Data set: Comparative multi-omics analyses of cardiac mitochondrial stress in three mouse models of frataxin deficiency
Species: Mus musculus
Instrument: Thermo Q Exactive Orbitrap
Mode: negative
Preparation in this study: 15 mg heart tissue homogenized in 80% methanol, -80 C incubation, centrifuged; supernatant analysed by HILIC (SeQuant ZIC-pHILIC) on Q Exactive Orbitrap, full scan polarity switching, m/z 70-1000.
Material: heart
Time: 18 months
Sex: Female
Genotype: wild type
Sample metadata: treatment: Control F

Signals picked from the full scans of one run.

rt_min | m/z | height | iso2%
1.95 | 347.150 | 4.7e4 | -
1.95 | 96.959 | 3.1e4 | -
1.95 | 383.071 | 2.8e4 | -
1.95 | 203.046 | 2.1e4 | -
1.97 | 323.106 | 8.7e4 | -
1.97 | 443.088 | 4.3e4 | -
1.97 | 311.168 | 4.1e4 | -
1.97 | 251.132 | 3.9e4 | -
1.97 | 351.045 | 3.1e4 | -
1.99 | 237.116 | 1.0e5 | -
1.99 | 130.042 | 6.9e4 | -
1.99 | 297.047 | 3.9e4 | -
1.99 | 469.301 | 3.6e4 | -
1.99 | 445.186 | 2.6e4 | -
1.99 | 153.868 | 2.5e4 | -
1.99 | 160.025 | 2.1e4 | -
1.99 | 97.041 | 2.1e4 | -
1.99 | 79.956 | 2.1e4 | -
1.99 | 115.023 | 2.1e4 | -
1.99 | 224.056 | 1.7e4 | -
1.99 | 205.035 | 1.7e4 | -
2.01 | 240.059 | 4.9e4 | -
2.01 | 241.056 | 4.1e4 | -
2.01 | 337.015 | 3.0e4 | -
2.01 | 170.028 | 1.7e4 | -
2.01 | 91.004 | 1.6e4 | -
2.01 | 164.994 | 1.6e4 | -
2.03 | 223.028 | 8.2e4 | -
2.03 | 211.134 | 5.6e4 | -
2.03 | 283.137 | 3.5e4 | -
2.03 | 212.075 | 3.0e4 | -
2.03 | 193.050 | 1.8e4 | -
2.05 | 209.949 | 1.6e5 | -
2.05 | 269.122 | 8.0e4 | -
2.05 | 169.834 | 6.4e4 | -
2.05 | 288.997 | 5.8e4 | -
2.05 | 379.076 | 5.6e4 | -
2.05 | 149.986 | 3.4e4 | -
2.05 | 191.035 | 2.9e4 | -
2.05 | 411.260 | 2.9e4 | -
2.05 | 110.044 | 2.2e4 | -
2.05 | 197.118 | 2.1e4 | -
2.05 | 140.071 | 2.0e4 | -
2.05 | 179.056 | 1.8e4 | -
2.05 | 234.158 | 1.8e4 | -
2.05 | 127.897 | 1.6e4 | -
2.05 | 369.050 | 1.6e4 | -
2.07 | 368.174 | 9.1e4 | -
2.07 | 149.988 | 8.6e4 | -
2.07 | 167.836 | 6.7e4 | -
2.07 | 447.134 | 4.6e4 | -
2.07 | 109.000 | 4.3e4 | -
2.07 | 228.205 | 2.8e4 | -
2.07 | 253.217 | 2.2e4 | -
2.07 | 132.868 | 2.0e4 | -
2.07 | 151.008 | 1.9e4 | -
2.07 | 222.077 | 1.7e4 | -
2.07 | 215.994 | 1.6e4 | -
2.09 | 367.233 | 1.2e5 | -
2.09 | 255.106 | 6.7e4 | -
2.09 | 341.155 | 2.8e4 | -
2.09 | 821.437 | 2.1e4 | -
2.09 | 195.066 | 2.0e4 | -
2.11 | 315.064 | 3.6e4 | -
2.11 | 125.900 | 3.1e4 | -
2.11 | 777.411 | 2.6e4 | -
2.11 | 177.092 | 2.3e4 | -
2.11 | 297.243 | 2.1e4 | -
2.13 | 274.979 | 3.7e4 | -
2.13 | 309.192 | 2.9e4 | -
2.13 | 277.144 | 2.5e4 | -
2.13 | 177.048 | 2.4e4 | -
2.13 | 160.061 | 1.7e4 | -
2.13 | 279.233 | 1.6e4 | -
2.13 | 184.032 | 1.5e4 | -
2.16 | 233.046 | 6.4e4 | -
2.16 | 269.212 | 3.7e4 | -
2.16 | 263.132 | 2.9e4 | -
2.16 | 225.186 | 2.9e4 | -
2.16 | 265.156 | 2.7e4 | -
2.16 | 229.181 | 2.2e4 | -
2.16 | 125.061 | 2.2e4 | -
2.16 | 141.924 | 1.9e4 | -
2.18 | 237.149 | 5.1e4 | -
2.18 | 689.359 | 4.9e4 | -
2.18 | 733.385 | 3.7e4 | -
2.18 | 201.906 | 2.3e4 | -
2.20 | 225.062 | 6.6e4 | -
2.20 | 645.333 | 5.7e4 | -
2.20 | 223.170 | 4.7e4 | -
2.20 | 223.134 | 2.7e4 | -
2.20 | 649.365 | 2.2e4 | -
2.20 | 144.038 | 2.0e4 | -
2.20 | 112.012 | 1.8e4 | -
2.20 | 303.037 | 1.6e4 | -
2.22 | 293.176 | 1.2e5 | -
2.22 | 241.181 | 6.2e4 | -
2.22 | 561.312 | 4.0e4 | -
2.22 | 319.158 | 3.8e4 | -
2.22 | 605.338 | 3.1e4 | -
